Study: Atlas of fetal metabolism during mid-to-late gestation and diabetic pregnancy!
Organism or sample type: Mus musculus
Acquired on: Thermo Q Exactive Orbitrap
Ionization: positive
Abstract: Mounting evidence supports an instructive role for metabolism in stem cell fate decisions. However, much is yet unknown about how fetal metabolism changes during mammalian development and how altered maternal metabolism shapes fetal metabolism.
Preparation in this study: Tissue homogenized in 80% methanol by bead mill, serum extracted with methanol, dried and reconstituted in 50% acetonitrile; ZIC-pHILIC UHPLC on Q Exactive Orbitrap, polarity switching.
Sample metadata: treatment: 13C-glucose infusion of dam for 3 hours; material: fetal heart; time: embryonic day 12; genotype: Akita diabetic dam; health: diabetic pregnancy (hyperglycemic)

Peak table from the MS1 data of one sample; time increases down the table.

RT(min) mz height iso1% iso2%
7.60 272.1706 4.7e4 - -
7.60 383.2160 4.3e4 - -
7.60 173.0913 4.0e4 - -
7.60 111.0263 2.0e4 - -
7.65 146.1648 1.2e5 - -
7.65 270.0630 9.8e4 - -
7.65 397.0928 9.3e4 - -
7.65 220.0807 9.0e4 - -
7.65 273.0739 8.3e4 - -
7.65 219.0967 7.0e4 - -
7.65 266.1222 5.4e4 - -
7.65 201.1226 4.5e4 - -
7.65 318.1284 4.0e4 - -
7.65 344.1471 3.9e4 - -
7.65 122.0810 3.8e4 - -
7.70 278.1237 2.5e5 - -
7.70 519.1769 1.3e5 - -
7.70 531.1343 1.0e5 - -
7.70 595.1559 9.5e4 58 -
7.70 212.1048 9.0e4 - -
7.70 310.0552 8.7e4 - -
7.70 168.0318 5.1e4 - -
7.70 229.1286 4.7e4 - -
7.70 295.1125 4.2e4 - -
7.75 293.0910 1.3e5 - -
7.75 301.1414 9.3e4 - -
7.75 265.0225 8.7e4 - -
7.75 441.1462 7.9e4 - -
7.75 331.0682 7.0e4 - -
7.75 657.2714 5.8e4 - -
7.75 615.1718 5.7e4 - -
7.75 233.0759 4.6e4 - -
7.75 195.0873 4.3e4 - -
7.75 161.1277 3.9e4 - -
7.75 158.0805 3.7e4 - -
7.75 296.0894 2.9e4 - -
7.81 291.0836 2.4e5 26 -
7.81 190.0702 2.4e5 - -
7.81 435.1262 2.3e5 41 -
7.81 184.0034 2.0e5 - -
